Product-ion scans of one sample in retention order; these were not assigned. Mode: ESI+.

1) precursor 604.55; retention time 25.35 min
mz = [587.140, 586.304, 560.759, 477.305, 588.112, 536.059, 568.403, 569.224, 561.455, 545.469, 559.063, 507.992, 442.136, 425.321, 559.687, 266.001, 431.281, 445.472, 345.158, 451.300, 514.339, 435.307]
intensity = [1000, 501, 315, 219, 202, 200, 199, 193, 158, 145, 140, 123, 121, 104, 98, 94, 93, 87, 87, 87, 86, 85]

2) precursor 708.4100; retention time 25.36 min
mz = [690.226, 672.173, 453.361, 663.943, 251.855, 691.087, 660.020, 580.380, 563.299, 532.147, 509.424, 662.581, 602.378, 627.060, 581.178, 592.828, 374.446, 469.100, 321.253, 699.148, 650.279, 650.862]
intensity = [1000, 783, 598, 592, 510, 430, 399, 361, 340, 335, 322, 317, 297, 293, 289, 260, 244, 238, 222, 216, 210, 203]

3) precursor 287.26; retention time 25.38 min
mz = [269.110, 270.077, 242.177, 259.255, 245.210, 243.182, 228.154, 241.084, 272.272, 128.124, 229.182, 226.977, 244.192, 230.971, 213.085, 189.170, 256.064, 255.269, 251.114, 142.149, 246.228, 121.021]
intensity = [1000, 278, 173, 171, 132, 108, 108, 107, 95, 84, 79, 75, 70, 67, 60, 60, 55, 46, 45, 42, 42, 41]

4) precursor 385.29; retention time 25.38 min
mz = [367.178, 341.084, 368.127, 342.174, 339.191, 357.200, 349.047, 325.205, 340.359, 326.223, 313.313, 298.261, 283.042, 297.031, 197.835, 209.211, 217.043, 311.265, 343.271, 314.336, 203.000, 307.226]
intensity = [1000, 265, 230, 227, 213, 210, 173, 168, 166, 141, 135, 122, 121, 105, 101, 93, 84, 83, 82, 79, 77, 74]

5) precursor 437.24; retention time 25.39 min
mz = [419.198, 420.015, 391.241, 393.220, 392.221, 401.128, 394.075, 375.067, 365.980, 368.921, 399.209, 396.030, 357.140, 409.294, 324.291, 337.222, 418.299, 405.079, 361.184, 247.288, 296.207, 365.133]
intensity = [1000, 269, 256, 234, 203, 177, 171, 161, 153, 152, 139, 131, 125, 119, 106, 98, 84, 81, 76, 76, 75, 70]

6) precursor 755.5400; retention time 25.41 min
mz = [696.304, 572.310, 719.101, 695.400, 737.316, 499.447, 651.476, 379.160, 627.345, 571.194, 696.847, 666.896, 550.560, 711.095, 727.209, 432.503, 421.103, 635.325, 673.186, 553.260, 403.427, 350.173]
intensity = [1000, 104, 94, 86, 75, 74, 53, 46, 45, 42, 40, 39, 37, 36, 31, 30, 29, 27, 27, 27, 26, 24]

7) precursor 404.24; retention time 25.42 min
mz = [329.932, 328.779, 386.227, 362.009, 273.935, 387.141, 269.872, 342.372, 361.089, 288.107, 358.146, 377.265, 213.032, 291.221, 216.946, 360.328, 273.117, 348.420, 285.227, 347.285, 144.998, 385.438]
intensity = [1000, 283, 130, 101, 74, 53, 42, 41, 39, 36, 35, 33, 32, 31, 31, 30, 27, 25, 22, 21, 21, 20]

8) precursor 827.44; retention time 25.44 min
mz = [425.141, 790.979, 785.237, 645.805, 533.324, 497.266, 729.990, 809.035, 507.329, 483.178, 393.475, 791.986, 438.242, 505.405, 484.344, 768.752, 308.210, 668.505, 637.242, 783.166, 572.194, 569.297]
intensity = [1000, 748, 426, 239, 232, 214, 212, 183, 172, 170, 156, 154, 149, 142, 141, 130, 128, 127, 126, 121, 114, 104]

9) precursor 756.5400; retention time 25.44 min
mz = [697.379, 573.355, 696.615, 698.462, 739.083, 498.097, 485.162, 413.011, 424.213, 398.242, 655.218, 734.681, 692.120, 503.321, 712.066, 334.982, 594.272, 654.263, 378.320, 302.285, 514.413, 465.409]
intensity = [1000, 299, 226, 188, 152, 130, 129, 97, 90, 89, 89, 83, 81, 78, 76, 75, 70, 69, 64, 62, 61, 60]

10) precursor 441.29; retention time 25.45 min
mz = [423.048, 397.231, 396.285, 398.116, 413.308, 379.381, 369.362, 283.273, 384.225, 424.108, 313.195, 383.138, 405.290, 381.243, 414.087, 339.105, 368.214, 395.271, 380.171, 277.076, 409.079, 315.239]
intensity = [1000, 324, 240, 183, 179, 158, 151, 141, 138, 132, 130, 129, 101, 92, 92, 88, 87, 87, 85, 84, 84, 76]

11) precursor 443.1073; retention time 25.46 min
mz = [425.122, 297.120, 237.194, 255.207, 211.205, 298.196, 315.252, 251.294, 279.098, 424.200, 261.150, 269.152, 415.165, 397.219, 426.144, 185.127, 399.184, 238.287, 414.124, 398.072, 227.049, 407.295]
intensity = [1000, 485, 412, 383, 323, 316, 314, 289, 284, 276, 251, 246, 151, 148, 133, 113, 105, 94, 91, 85, 79, 66]

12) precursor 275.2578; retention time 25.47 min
mz = [257.074, 106.912, 258.197, 232.205, 215.177, 217.124, 232.903, 247.043, 229.146, 88.869, 219.195, 230.195, 242.973, 248.052, 200.236, 216.126, 176.940, 186.940, 231.020, 183.178, 213.020, 162.193]
intensity = [1000, 932, 514, 258, 216, 203, 149, 141, 138, 136, 131, 120, 117, 116, 111, 98, 95, 85, 82, 80, 79, 77]

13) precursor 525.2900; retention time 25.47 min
mz = [507.139, 508.153, 481.079, 430.440, 494.018, 397.319, 508.717, 491.595, 453.211, 279.227, 407.309, 465.205, 323.181, 377.321, 360.972, 375.071, 426.336, 483.968, 357.186, 497.235, 359.156, 457.266]
intensity = [1000, 293, 285, 170, 155, 131, 118, 105, 92, 88, 83, 80, 78, 78, 78, 78, 76, 71, 70, 70, 70, 69]

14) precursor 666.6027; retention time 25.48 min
mz = [539.138, 630.046, 603.299, 649.164, 385.144, 648.280, 420.307, 607.317, 605.245, 405.197, 639.542, 587.313, 435.225, 585.184, 407.174, 608.128, 542.320, 623.282, 577.205, 329.138, 545.064, 611.357]
intensity = [1000, 467, 417, 401, 374, 358, 275, 259, 252, 250, 234, 206, 174, 173, 166, 166, 159, 158, 150, 147, 142, 141]

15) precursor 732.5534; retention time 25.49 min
mz = [496.195, 714.260, 697.036, 429.122, 468.177, 652.962, 701.328, 572.834, 463.169, 630.298, 593.336, 437.347, 612.418, 464.304, 476.504, 689.159, 356.889, 696.384, 602.902, 702.135, 478.481, 616.148]
intensity = [1000, 751, 663, 654, 479, 469, 465, 431, 424, 324, 318, 299, 298, 262, 252, 248, 241, 217, 212, 211, 208, 164]

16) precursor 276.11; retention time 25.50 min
mz = [258.151, 230.104, 248.102, 234.252, 256.925, 258.959, 244.252, 232.274, 217.184, 240.061, 106.996, 205.106, 190.027, 178.103, 215.144, 191.209, 199.082, 219.197, 162.088, 197.191, 174.995, 206.007]
intensity = [1000, 241, 150, 150, 149, 119, 118, 110, 106, 106, 104, 98, 97, 93, 92, 74, 73, 69, 63, 63, 59, 58]

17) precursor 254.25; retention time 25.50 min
mz = [237.138, 219.124, 236.118, 226.139, 135.016, 198.227, 142.035, 208.163, 167.130, 194.009, 149.189, 214.006, 209.181, 221.885, 128.057, 238.208, 163.045, 210.139, 218.087, 226.859, 137.080, 123.094]
intensity = [1000, 967, 481, 101, 95, 93, 79, 74, 66, 66, 65, 64, 57, 55, 52, 52, 52, 51, 51, 50, 49, 49]

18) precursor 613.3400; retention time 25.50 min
mz = [613.343, 595.225, 485.048, 569.161, 596.215, 347.298, 385.339, 577.122, 552.549, 326.948, 513.343, 331.307, 554.960, 435.073, 542.444, 509.381, 553.409, 585.219, 382.131, 451.534, 467.415, 554.338]
intensity = [1000, 164, 55, 48, 40, 32, 28, 27, 26, 25, 24, 23, 22, 22, 21, 19, 19, 18, 18, 17, 16, 16]

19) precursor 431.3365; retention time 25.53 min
mz = [413.248, 414.287, 263.196, 385.229, 371.214, 369.192, 399.187, 388.052, 395.234, 402.260, 361.239, 387.249, 373.239, 349.296, 311.159, 300.329, 374.018, 386.074, 347.406, 389.954, 403.254, 343.253]
intensity = [1000, 141, 70, 64, 61, 53, 47, 42, 41, 37, 37, 33, 29, 28, 26, 26, 26, 25, 23, 23, 22, 22]

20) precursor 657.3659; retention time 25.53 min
mz = [657.364, 599.246, 621.223, 640.292, 639.329, 638.742, 614.281, 459.235, 576.026, 337.292, 583.374, 425.338, 613.306, 602.596, 570.221, 349.152, 630.127, 595.389, 529.249, 531.412, 474.175, 559.075]
intensity = [1000, 191, 107, 85, 78, 69, 69, 57, 56, 37, 36, 34, 33, 31, 31, 30, 28, 27, 27, 26, 24, 24]

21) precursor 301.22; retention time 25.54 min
mz = [283.060, 255.189, 284.151, 273.166, 265.160, 259.091, 256.048, 257.098, 242.165, 216.188, 258.225, 260.167, 227.199, 241.160, 271.087, 201.041, 232.812, 243.092, 231.231, 240.305, 270.293, 218.099]
intensity = [1000, 381, 275, 246, 209, 203, 145, 141, 131, 119, 114, 112, 111, 100, 97, 94, 92, 88, 85, 79, 77, 73]

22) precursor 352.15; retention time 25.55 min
mz = [334.110, 324.124, 352.146, 335.082, 306.172, 307.166, 308.074, 333.145, 283.897, 293.013, 224.238, 323.169, 292.204, 309.272, 336.204, 316.210, 244.231, 310.239, 280.266, 290.259, 325.229, 262.986]
intensity = [1000, 387, 297, 296, 279, 215, 200, 170, 166, 165, 145, 132, 111, 110, 109, 103, 102, 91, 91, 89, 77, 74]

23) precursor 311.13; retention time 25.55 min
mz = [142.855, 293.109, 267.071, 269.100, 251.228, 283.208, 292.321, 265.150, 252.027]
intensity = [1000, 199, 57, 47, 39, 36, 33, 31, 26]

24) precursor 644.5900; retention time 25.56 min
mz = [626.051, 521.281, 627.396, 587.188, 600.281, 384.731, 356.897, 518.829, 582.370, 599.457, 365.249, 340.333, 518.225, 480.077, 558.242, 291.147, 547.098, 429.185, 487.548, 635.265, 562.469, 601.279]
intensity = [1000, 478, 460, 436, 390, 341, 333, 319, 282, 257, 256, 250, 219, 214, 209, 207, 196, 187, 185, 181, 176, 164]

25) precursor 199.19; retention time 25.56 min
mz = [110.970, 181.004, 152.994, 182.085, 157.056, 68.903, 171.143, 96.976, 80.970, 184.063, 69.930, 167.102, 158.035, 156.068, 98.003, 114.116, 170.081, 100.048, 139.030, 66.918, 95.874, 122.030]
intensity = [1000, 723, 315, 293, 272, 254, 205, 148, 143, 140, 138, 125, 121, 93, 90, 90, 84, 79, 73, 72, 71, 69]

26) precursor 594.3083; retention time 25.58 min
mz = [576.990, 576.244, 311.128, 550.916, 531.898, 475.284, 467.256, 548.266, 469.439, 350.189, 537.657, 434.406, 533.418, 496.324, 464.365, 558.284, 551.444, 514.344, 461.335, 509.453, 312.313, 521.280]
intensity = [1000, 718, 303, 270, 268, 254, 203, 141, 139, 138, 136, 121, 121, 117, 116, 111, 110, 106, 100, 93, 92, 86]

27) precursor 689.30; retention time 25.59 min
mz = [631.242, 401.005, 561.362, 527.328, 548.161, 607.334, 615.247, 652.536, 628.627, 431.059, 670.964, 373.268, 565.504, 311.346, 411.002, 609.424, 661.390, 399.658, 531.474, 563.387, 487.313, 654.415]
intensity = [1000, 911, 771, 751, 565, 560, 467, 445, 442, 442, 431, 414, 391, 390, 368, 368, 349, 323, 318, 305, 277, 277]

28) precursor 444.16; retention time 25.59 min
mz = [426.362, 425.177, 427.303, 400.232, 401.088, 384.111, 435.214, 397.244, 428.904, 399.038, 301.153, 357.941, 414.072, 369.156, 415.256, 226.128, 416.246, 309.166, 386.236, 313.232, 318.247, 327.342]
intensity = [1000, 769, 541, 249, 230, 204, 194, 157, 156, 154, 148, 126, 125, 124, 118, 109, 109, 104, 103, 103, 102, 101]

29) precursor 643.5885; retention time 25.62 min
mz = [625.205, 355.206, 311.179, 563.184, 626.406, 481.465, 360.282, 364.127, 274.161, 606.948, 554.036, 575.531, 515.165, 420.166, 521.291, 544.447, 598.314, 335.306, 599.143, 587.310, 562.553, 527.364]
intensity = [1000, 942, 608, 422, 416, 348, 340, 322, 303, 301, 274, 263, 255, 235, 205, 193, 189, 186, 182, 181, 175, 167]

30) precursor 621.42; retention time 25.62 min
mz = [603.298, 333.060, 577.227, 578.394, 543.129, 493.346, 515.285, 575.240, 585.271, 602.563, 604.335, 271.304, 563.475, 559.410, 549.315, 443.251, 541.170, 219.227, 410.314, 534.916, 189.140, 311.199]
intensity = [1000, 659, 606, 574, 529, 511, 477, 472, 451, 451, 417, 412, 409, 384, 346, 336, 320, 295, 293, 285, 284, 268]

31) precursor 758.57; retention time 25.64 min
mz = [739.823, 714.598, 740.666, 632.368, 433.247, 630.903, 599.009, 716.866, 702.587, 470.488, 690.651, 686.213, 282.178, 353.935, 435.534, 542.900, 468.467, 408.409, 441.999, 498.081, 524.398, 569.205]
intensity = [1000, 911, 793, 714, 622, 617, 553, 546, 497, 445, 438, 413, 404, 400, 395, 394, 363, 361, 361, 323, 312, 303]

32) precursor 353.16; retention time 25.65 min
mz = [335.130, 334.135, 325.107, 281.085, 310.161, 336.139, 309.136, 307.206, 317.006, 293.133, 306.060, 283.125, 289.089, 295.070, 249.087, 281.899, 292.102, 261.325, 198.125, 312.057, 271.049, 324.164]
intensity = [1000, 354, 210, 166, 153, 152, 147, 138, 121, 94, 89, 87, 76, 73, 62, 60, 60, 59, 57, 57, 55, 52]

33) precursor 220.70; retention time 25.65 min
mz = [202.100, 203.108, 161.025, 204.077, 178.102, 179.111, 193.046, 177.009, 192.064, 163.147, 136.051, 205.235, 165.189, 184.990, 151.069, 160.101, 174.909, 162.108, 199.230, 109.072, 150.152, 174.125]
intensity = [1000, 915, 280, 263, 228, 199, 197, 195, 175, 127, 113, 106, 104, 103, 75, 74, 74, 72, 71, 64, 56, 54]

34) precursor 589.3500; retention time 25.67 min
mz = [571.234, 545.339, 546.186, 301.172, 570.457, 554.476, 501.271, 561.498, 571.894, 430.203, 476.363, 461.516, 572.465, 510.103, 521.082, 526.949, 557.090, 515.297, 547.605, 530.222, 518.500, 228.889]
intensity = [1000, 975, 690, 555, 454, 441, 316, 303, 302, 300, 297, 292, 268, 252, 229, 225, 219, 216, 208, 204, 202, 201]

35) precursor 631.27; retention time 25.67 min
mz = [343.063, 311.214, 613.234, 587.276, 612.583, 595.021, 545.064, 503.301, 551.413, 414.229, 614.264, 393.147, 557.015, 271.072, 281.236, 344.032, 512.239, 385.073, 527.092, 504.183, 314.332, 575.733]
intensity = [1000, 167, 147, 105, 90, 87, 58, 50, 48, 40, 35, 35, 30, 30, 28, 26, 26, 25, 25, 25, 24, 23]

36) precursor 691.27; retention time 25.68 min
mz = [673.267, 647.165, 631.103, 655.467, 672.399, 403.242, 385.333, 605.194, 425.075, 230.062, 664.498, 261.317, 449.531, 509.308, 521.259, 645.457, 361.272, 347.246, 491.085, 663.435, 629.082, 504.341]
intensity = [1000, 805, 541, 517, 497, 387, 366, 319, 313, 299, 292, 283, 266, 257, 229, 227, 220, 220, 215, 214, 211, 186]

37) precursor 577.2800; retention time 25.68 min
mz = [311.144, 559.239, 541.099, 548.937, 534.208, 505.529, 533.390, 261.184, 541.985, 519.273, 545.067, 504.451, 558.419, 531.071, 461.267, 405.220, 433.206, 400.313, 417.055, 506.103, 290.230, 445.243]
intensity = [1000, 844, 420, 293, 287, 253, 236, 203, 203, 185, 167, 159, 157, 146, 132, 114, 113, 105, 102, 99, 98, 97]

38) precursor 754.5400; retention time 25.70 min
mz = [695.316, 571.377, 694.785, 736.077, 736.601, 477.411, 415.097, 549.534, 737.383, 708.933, 712.531, 719.304, 465.332, 439.074, 691.174, 708.353, 310.197, 607.464, 609.380, 498.302, 564.494, 622.073]
intensity = [1000, 158, 117, 92, 65, 60, 59, 56, 53, 52, 51, 44, 40, 38, 34, 32, 28, 28, 27, 27, 25, 25]

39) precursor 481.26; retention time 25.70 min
mz = [463.255, 437.424, 436.407, 464.141, 352.200, 419.418, 312.217, 462.101, 409.191, 449.092, 434.938, 445.171, 335.099, 401.227, 422.201, 417.506, 462.679, 403.200, 368.015, 319.207, 381.198, 438.474]
intensity = [1000, 322, 271, 190, 172, 172, 152, 147, 141, 140, 137, 137, 128, 123, 114, 109, 107, 106, 105, 98, 92, 90]

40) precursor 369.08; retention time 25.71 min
mz = [311.108, 351.222, 350.197, 325.122, 352.195, 322.940, 324.142, 308.242, 327.042, 307.113, 298.176, 289.149, 294.124, 321.801, 271.065, 326.231, 207.886, 239.832, 273.144, 309.178, 296.114, 259.048]
intensity = [1000, 535, 292, 117, 99, 92, 87, 79, 71, 65, 54, 45, 42, 42, 41, 40, 39, 35, 33, 31, 31, 31]

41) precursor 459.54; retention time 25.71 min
mz = [441.063, 442.242, 415.253, 416.223, 422.913, 398.341, 413.360, 431.215, 335.178, 395.296, 331.222, 327.021, 313.232, 450.098, 293.317, 295.025, 340.180, 307.279, 305.167, 386.185, 377.068, 408.975]
intensity = [1000, 667, 337, 294, 214, 204, 184, 143, 135, 134, 126, 125, 120, 120, 118, 116, 115, 101, 100, 99, 94, 85]

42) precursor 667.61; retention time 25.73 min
mz = [649.291, 599.219, 359.392, 349.113, 547.275, 583.228, 650.451, 623.319, 499.300, 622.340, 606.352, 571.487, 599.980, 378.888, 521.225, 611.244, 607.179, 456.138, 382.327, 346.010, 331.406, 557.383]
intensity = [1000, 965, 492, 422, 421, 415, 381, 354, 342, 320, 317, 295, 283, 278, 234, 229, 222, 216, 211, 197, 197, 187]

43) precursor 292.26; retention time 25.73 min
mz = [219.157, 274.070, 264.154, 246.049, 275.080, 248.132, 234.230, 204.185, 260.081, 206.894, 250.059, 232.100, 248.975, 206.001, 247.051, 166.083, 222.078, 194.156, 265.196, 236.280]
intensity = [1000, 267, 79, 72, 54, 44, 39, 36, 30, 29, 29, 26, 25, 24, 23, 22, 22, 21, 21, 20]

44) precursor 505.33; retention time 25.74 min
mz = [487.137, 461.360, 447.480, 345.146, 436.861, 437.378, 488.256, 431.484, 400.098, 413.214, 302.150, 474.242, 443.175, 469.128, 463.306, 433.486, 475.276, 478.311, 406.437, 359.077, 418.260, 409.203]
intensity = [1000, 738, 667, 383, 292, 279, 272, 249, 211, 209, 206, 204, 203, 178, 176, 167, 165, 159, 153, 153, 152, 152]

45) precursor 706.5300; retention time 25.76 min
mz = [687.874, 688.793, 578.223, 662.283, 585.823, 661.341, 632.636, 400.220, 416.469, 389.327, 396.048, 675.287, 646.422, 660.177, 437.672, 649.245, 647.982, 663.354, 311.246, 418.238, 329.138, 643.047]
intensity = [1000, 621, 612, 593, 459, 427, 418, 404, 400, 388, 383, 366, 332, 291, 261, 248, 235, 233, 228, 225, 218, 215]

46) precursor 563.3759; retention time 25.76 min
mz = [519.196, 544.902, 546.261, 503.197, 518.289, 505.716, 520.234, 494.807, 535.170, 481.051, 360.235, 504.669, 545.417, 501.107, 311.210, 491.431, 405.133, 517.412, 527.563, 276.186, 321.271, 547.243]
intensity = [1000, 913, 752, 479, 467, 433, 416, 380, 365, 345, 323, 307, 286, 273, 233, 227, 224, 209, 205, 202, 199, 192]

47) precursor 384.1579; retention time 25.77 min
mz = [366.191, 338.119, 367.244, 340.178, 325.272, 365.247, 342.371, 341.191, 356.217, 324.340, 328.111, 218.121, 298.015, 352.194, 382.275, 321.086, 283.264, 321.942, 338.931, 164.033, 327.242, 190.033]
intensity = [1000, 340, 272, 257, 239, 185, 184, 167, 163, 132, 132, 127, 118, 115, 103, 103, 94, 93, 84, 82, 80, 77]

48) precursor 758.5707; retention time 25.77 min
mz = [741.039, 631.269, 327.295, 470.966, 519.421, 627.470, 723.302, 741.747, 429.133, 652.423, 506.658, 701.422, 677.488, 676.744, 563.917, 521.224, 529.358, 639.094, 729.242, 715.215, 584.491, 671.325]
intensity = [1000, 391, 339, 301, 248, 244, 218, 198, 188, 174, 164, 157, 156, 149, 148, 144, 142, 139, 135, 135, 126, 125]

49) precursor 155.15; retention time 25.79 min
mz = [72.899, 113.876, 136.999, 138.153, 126.963, 122.971, 113.078, 108.971]
intensity = [1000, 242, 128, 39, 35, 33, 29, 21]

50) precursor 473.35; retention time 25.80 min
mz = [431.177, 413.303, 455.158, 456.180, 437.279, 454.121, 416.213, 429.215, 430.160, 393.194, 389.287, 443.208, 446.275, 428.099, 414.326, 233.188, 357.123, 373.354, 441.238, 419.378, 409.314, 359.201]
intensity = [1000, 818, 484, 219, 127, 99, 85, 83, 77, 64, 61, 52, 52, 50, 44, 42, 38, 37, 37, 35, 35, 32]

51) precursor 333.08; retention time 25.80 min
mz = [315.117, 314.196, 289.100, 297.067, 287.110, 271.247, 273.949, 288.066, 286.257, 261.093, 304.173, 305.150, 316.039, 273.201, 290.099, 249.307, 275.117, 260.210, 259.030, 265.159, 190.190, 253.054]
intensity = [1000, 357, 224, 204, 196, 196, 167, 144, 142, 141, 139, 133, 130, 123, 107, 103, 83, 83, 82, 80, 79, 75]

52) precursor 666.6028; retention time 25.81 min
mz = [648.166, 606.585, 367.138, 585.304, 412.068, 631.141, 623.416, 476.400, 330.322, 403.431, 603.541, 630.316, 212.070, 375.068, 595.475, 526.148, 532.202, 401.216, 643.460, 463.995, 613.156, 247.044]
intensity = [1000, 321, 261, 258, 256, 245, 244, 231, 227, 224, 210, 208, 205, 187, 181, 180, 179, 178, 175, 172, 168, 166]

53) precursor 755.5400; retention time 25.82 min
mz = [696.373, 695.458, 736.985, 711.327, 572.468, 719.179, 709.107, 588.625, 633.509, 571.635, 699.950, 627.382, 341.161, 719.882, 682.362, 441.257, 499.125, 440.313, 647.318, 445.030, 724.396, 498.381]
intensity = [1000, 195, 186, 142, 127, 99, 70, 66, 65, 64, 62, 54, 53, 47, 44, 43, 41, 40, 40, 40, 39, 38]

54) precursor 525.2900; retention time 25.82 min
mz = [507.137, 481.204, 480.001, 489.106, 463.346, 313.270, 479.191, 508.344, 457.064, 398.170, 495.201, 379.351, 393.194, 387.207, 464.349, 509.889, 232.943, 416.223, 506.327, 245.984, 358.030, 482.332]
intensity = [1000, 451, 344, 285, 273, 211, 182, 149, 147, 133, 128, 115, 109, 109, 106, 104, 100, 98, 96, 92, 85, 83]

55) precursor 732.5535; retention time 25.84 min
mz = [714.165, 496.447, 476.259, 586.134, 672.271, 651.478, 595.958, 337.126, 612.175, 367.247, 542.473, 532.096, 279.228, 465.855, 549.533, 444.269, 381.220, 478.435, 336.230, 694.338, 556.620, 343.061]
intensity = [1000, 656, 352, 344, 337, 286, 260, 254, 247, 235, 235, 229, 220, 198, 193, 189, 174, 172, 168, 167, 146, 143]

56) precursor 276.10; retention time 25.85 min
mz = [258.160, 230.193, 232.232, 248.019, 259.102, 216.086, 206.127, 200.078, 261.011, 234.002, 257.165, 202.143, 231.110, 192.119, 233.110, 149.971, 190.126, 245.087, 203.239, 219.229, 247.194, 137.975]
intensity = [1000, 272, 224, 222, 190, 145, 135, 110, 110, 109, 106, 98, 92, 80, 76, 74, 71, 71, 68, 57, 52, 51]

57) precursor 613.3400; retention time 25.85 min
mz = [595.138, 513.381, 485.213, 474.316, 596.355, 569.145, 545.426, 475.235, 577.271, 586.408, 486.214, 424.353, 481.331, 337.142, 431.982, 197.125, 384.283, 567.421, 519.006, 306.213, 506.984, 595.721]
intensity = [1000, 369, 321, 255, 223, 222, 193, 191, 169, 149, 139, 128, 127, 121, 119, 115, 115, 114, 112, 106, 105, 101]

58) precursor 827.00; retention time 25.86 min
mz = [489.063, 615.965, 754.459, 769.608, 464.128, 765.576, 661.252, 545.343, 450.485, 555.049, 727.212, 705.630, 753.499, 617.226, 473.229, 556.116, 747.315, 573.419, 394.168, 569.050, 478.310, 451.307]
intensity = [1000, 821, 710, 696, 541, 525, 490, 473, 458, 429, 419, 419, 416, 401, 400, 396, 383, 382, 370, 357, 356, 304]

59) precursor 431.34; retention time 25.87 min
mz = [413.263, 414.388, 387.152, 403.202, 371.155, 413.768, 395.265, 385.251, 386.014, 399.020, 309.030, 400.057, 388.318, 404.360, 389.142, 373.083, 343.230, 303.280, 351.269, 374.875, 389.996, 327.173]
intensity = [1000, 136, 109, 87, 77, 75, 69, 64, 49, 46, 42, 40, 39, 38, 37, 36, 35, 34, 33, 33, 31, 29]

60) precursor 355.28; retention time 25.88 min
mz = [313.151, 314.117, 331.076, 332.084, 337.169, 338.054, 295.083, 296.101, 319.163, 309.218, 311.179, 312.170, 328.170, 228.217, 327.239, 256.228, 267.206, 299.054, 287.199, 128.956, 320.149]
intensity = [1000, 642, 320, 261, 259, 105, 78, 78, 49, 47, 42, 37, 36, 30, 28, 27, 24, 24, 22, 22, 21]

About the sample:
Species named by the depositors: Coral reef sea water
Mass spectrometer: 7T LTQ FT Ultra, Thermo Fisher Scientific
Material: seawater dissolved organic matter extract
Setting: near-shore hard bottom reef
Method: reverse phase LC, positive ESI, FT-ICR
Treatment: off reef seawater
Project: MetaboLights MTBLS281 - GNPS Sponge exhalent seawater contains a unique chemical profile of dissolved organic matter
